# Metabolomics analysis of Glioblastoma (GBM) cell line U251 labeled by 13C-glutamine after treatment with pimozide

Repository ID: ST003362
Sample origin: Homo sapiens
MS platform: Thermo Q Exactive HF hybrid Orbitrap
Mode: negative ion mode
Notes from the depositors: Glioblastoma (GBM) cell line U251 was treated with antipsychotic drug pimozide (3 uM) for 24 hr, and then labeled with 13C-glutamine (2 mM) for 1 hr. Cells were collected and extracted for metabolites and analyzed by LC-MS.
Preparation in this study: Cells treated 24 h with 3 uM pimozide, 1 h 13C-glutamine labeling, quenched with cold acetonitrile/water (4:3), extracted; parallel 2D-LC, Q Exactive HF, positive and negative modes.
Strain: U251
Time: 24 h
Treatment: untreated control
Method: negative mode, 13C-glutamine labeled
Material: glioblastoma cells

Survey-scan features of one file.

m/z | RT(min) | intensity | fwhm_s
225.009 | 7.42 | 2.5e5 | 3
313.045 | 7.42 | 1.9e5 | 2
240.028 | 7.42 | 1.7e5 | 3
294.000 | 7.43 | 7.0e5 | 3
237.973 | 7.43 | 4.5e5 | 3
203.028 | 7.43 | 2.4e5 | 3
214.033 | 7.43 | 5.2e5 | 3
296.051 | 7.43 | 2.9e5 | 5
242.079 | 7.43 | 2.7e5 | 5
168.043 | 7.44 | 1.2e6 | 5
364.039 | 7.44 | 2.5e5 | 4
386.023 | 7.45 | 2.8e5 | 5
168.991 | 7.45 | 1.9e5 | 3
130.958 | 7.46 | 2.6e5 | 26
253.992 | 7.50 | 2.2e5 | 3
382.000 | 7.50 | 5.0e5 | 3
435.972 | 7.50 | 4.2e5 | 3
247.984 | 7.51 | 9.2e5 | 3
314.013 | 7.51 | 5.0e5 | 3
321.979 | 7.51 | 2.1e5 | 3
367.985 | 7.51 | 1.5e6 | 3
192.018 | 7.51 | 1.2e6 | 3
315.971 | 7.51 | 7.7e5 | 3
443.045 | 7.51 | 7.4e5 | 2
421.064 | 7.51 | 7.0e5 | 2
465.028 | 7.51 | 4.1e5 | 2
449.988 | 7.51 | 2.7e5 | 4
487.009 | 7.51 | 2.7e5 | 2
389.967 | 7.51 | 2.6e5 | 3
210.950 | 7.51 | 2.2e5 | 3
351.969 | 7.51 | 1.8e5 | 2
457.953 | 7.51 | 1.7e5 | 3
281.986 | 7.51 | 1.6e5 | 3
278.015 | 7.51 | 6.9e5 | 3
383.959 | 7.51 | 4.1e5 | 3
120.981 | 7.51 | 3.5e5 | 3
69.009 | 7.53 | 1.9e5 | 15
229.011 | 7.54 | 2.8e5 | 3
69.009 | 7.56 | 2.0e5 | 11
382.550 | 7.57 | 2.2e5 | 4
259.022 | 7.63 | 4.9e5 | 4
188.957 | 7.63 | 3.5e5 | 3
718.025 | 7.63 | 2.2e5 | 3
149.007 | 7.64 | 1.1e6 | 6
166.975 | 7.64 | 7.8e5 | 3
333.059 | 7.64 | 7.4e5 | 3
696.044 | 7.64 | 5.0e5 | 4
167.018 | 7.64 | 2.8e5 | 5
214.999 | 7.64 | 2.5e5 | 25
224.989 | 7.64 | 1.6e5 | 9
147.012 | 7.64 | 1.6e6 | 18
644.030 | 7.64 | 2.2e5 | 3
189.039 | 7.64 | 1.9e5 | 6
193.017 | 7.64 | 3.2e5 | 19
174.955 | 7.66 | 2.1e5 | 20
131.046 | 7.67 | 3.2e5 | 4
199.033 | 7.67 | 1.7e5 | 3
188.971 | 7.67 | 1.6e5 | 22
103.015 | 7.69 | 2.5e5 | 17
218.963 | 7.69 | 5.1e5 | 13
154.947 | 7.69 | 2.8e5 | 12
173.957 | 7.69 | 1.9e5 | 10
297.106 | 7.69 | 5.3e5 | 2
322.913 | 7.69 | 4.7e5 | 2
336.928 | 7.69 | 1.8e5 | 2
131.035 | 7.70 | 1.0e6 | 1
268.941 | 7.70 | 3.0e5 | 2
169.014 | 7.70 | 1.9e5 | 1
254.926 | 7.70 | 1.5e6 | 2
61.988 | 7.70 | 9.4e5 | 2
203.067 | 7.70 | 7.9e5 | 1
208.934 | 7.70 | 6.4e5 | 1
134.865 | 7.70 | 5.2e5 | 1
270.900 | 7.70 | 4.0e5 | 2
117.019 | 7.70 | 3.8e5 | 1
116.928 | 7.70 | 2.9e5 | 1
210.931 | 7.70 | 2.8e5 | 1
186.939 | 7.70 | 2.3e5 | 3
338.889 | 7.70 | 2.2e5 | 3
72.993 | 7.70 | 1.8e5 | 2
161.045 | 7.70 | 1.6e5 | 1
136.024 | 7.70 | 4.5e5 | 1
147.030 | 7.70 | 4.2e5 | 1
115.003 | 7.70 | 3.1e5 | 1
121.029 | 7.70 | 2.6e5 | 1
300.931 | 7.70 | 2.4e5 | 2
129.019 | 7.70 | 2.2e5 | 1
214.934 | 7.70 | 1.6e5 | 2
194.030 | 7.71 | 1.2e6 | 1
246.960 | 7.71 | 1.1e6 | 4
111.009 | 7.71 | 7.7e5 | 1
248.918 | 7.71 | 2.7e5 | 3
374.885 | 7.71 | 2.6e5 | 1
114.019 | 7.71 | 1.6e5 | 1
138.985 | 7.71 | 1.2e6 | 1
352.903 | 7.71 | 6.7e5 | 3
426.856 | 7.71 | 3.2e5 | 2
94.995 | 7.71 | 2.6e5 | 1
368.877 | 7.71 | 2.6e5 | 2
366.918 | 7.71 | 2.4e5 | 2
115.022 | 7.71 | 1.6e5 | 1
395.083 | 7.71 | 2.3e5 | 2
196.976 | 7.71 | 2.3e5 | 1
88.988 | 7.71 | 1.8e5 | 1
420.848 | 7.71 | 2.2e5 | 2
306.897 | 7.72 | 4.3e5 | 3
180.931 | 7.72 | 1.2e6 | 7
300.889 | 7.72 | 7.6e5 | 6
264.951 | 7.72 | 4.2e5 | 2
478.827 | 7.72 | 3.6e5 | 2
166.961 | 7.72 | 2.8e5 | 6
146.946 | 7.72 | 2.2e5 | 7
262.934 | 7.72 | 2.0e5 | 3
373.101 | 7.72 | 1.0e6 | 3
404.874 | 7.72 | 7.4e5 | 5
298.931 | 7.72 | 7.3e5 | 5
576.804 | 7.72 | 5.0e5 | 3
266.904 | 7.72 | 4.6e5 | 5
358.869 | 7.72 | 4.3e5 | 2
318.876 | 7.72 | 3.0e5 | 4
592.776 | 7.72 | 1.9e5 | 1
294.906 | 7.72 | 1.7e5 | 3
456.845 | 7.73 | 1.5e6 | 4
247.057 | 7.73 | 7.5e5 | 3
427.024 | 7.73 | 2.7e5 | 2
97.974 | 7.73 | 3.7e5 | 4
238.910 | 7.73 | 3.6e5 | 5
165.960 | 7.73 | 2.9e5 | 6
229.046 | 7.73 | 1.9e5 | 2
554.823 | 7.73 | 1.3e6 | 3
218.932 | 7.73 | 5.1e5 | 4
289.032 | 7.73 | 4.8e5 | 3
472.819 | 7.73 | 4.3e5 | 4
394.846 | 7.73 | 2.3e5 | 3
674.781 | 7.73 | 2.3e5 | 2
387.009 | 7.73 | 2.2e5 | 2
369.976 | 7.73 | 1.9e5 | 3
543.831 | 7.73 | 1.9e5 | 1
334.879 | 7.73 | 1.2e6 | 3
630.818 | 7.73 | 1.1e6 | 2
352.861 | 7.73 | 1.0e6 | 4
450.837 | 7.73 | 8.4e5 | 3
252.924 | 7.73 | 7.7e5 | 5
236.902 | 7.73 | 7.5e5 | 3
296.894 | 7.73 | 6.6e5 | 3
652.800 | 7.73 | 6.5e5 | 2
276.895 | 7.73 | 4.4e5 | 3
271.999 | 7.73 | 4.1e5 | 6
523.998 | 7.73 | 3.5e5 | 3
570.795 | 7.73 | 3.3e5 | 3
526.831 | 7.73 | 3.3e5 | 2
750.778 | 7.73 | 2.8e5 | 2
545.979 | 7.73 | 2.1e5 | 2
619.827 | 7.73 | 1.9e5 | 1
220.900 | 7.73 | 1.8e5 | 3
306.944 | 7.74 | 6.8e5 | 3
548.813 | 7.74 | 6.2e5 | 3
608.835 | 7.74 | 3.7e5 | 1
728.793 | 7.74 | 3.4e5 | 2
214.892 | 7.74 | 2.8e5 | 4
512.821 | 7.74 | 2.2e5 | 1
428.855 | 7.74 | 1.3e6 | 3
178.940 | 7.74 | 7.4e5 | 3
414.885 | 7.74 | 4.8e5 | 2
356.861 | 7.74 | 3.5e5 | 3
255.912 | 7.74 | 2.1e5 | 2
414.845 | 7.74 | 4.1e5 | 2
581.828 | 7.74 | 3.1e5 | 2
454.839 | 7.74 | 2.0e5 | 1
175.946 | 7.74 | 3.0e5 | 4
234.901 | 7.74 | 1.9e5 | 3
641.808 | 7.74 | 1.8e5 | 2
390.900 | 7.75 | 1.2e6 | 2
189.052 | 7.75 | 1.1e6 | 3
132.946 | 7.75 | 3.8e5 | 5
422.087 | 7.75 | 5.5e5 | 3
646.790 | 7.75 | 2.1e5 | 1
275.088 | 7.75 | 1.7e5 | 3
272.923 | 7.75 | 1.9e5 | 2
226.977 | 7.75 | 6.8e5 | 4
177.940 | 7.75 | 1.9e5 | 3
356.999 | 7.76 | 2.4e5 | 3
685.007 | 7.76 | 2.7e5 | 2
402.994 | 7.76 | 1.1e6 | 3
234.913 | 7.76 | 3.6e5 | 5
587.029 | 7.77 | 5.1e5 | 3
613.139 | 7.77 | 4.7e5 | 3
286.944 | 7.77 | 2.8e5 | 4
282.962 | 7.77 | 6.5e5 | 3
259.022 | 7.77 | 4.5e5 | 5
568.056 | 7.77 | 1.9e5 | 2
196.895 | 7.78 | 7.7e5 | 5
154.928 | 7.78 | 2.8e5 | 5
322.044 | 7.78 | 1.9e5 | 3
88.988 | 7.78 | 1.7e5 | 1
111.009 | 7.79 | 8.4e5 | 2
173.009 | 7.79 | 1.9e5 | 1
114.019 | 7.79 | 1.7e5 | 1
194.030 | 7.79 | 1.3e6 | 2
248.918 | 7.79 | 2.3e5 | 4
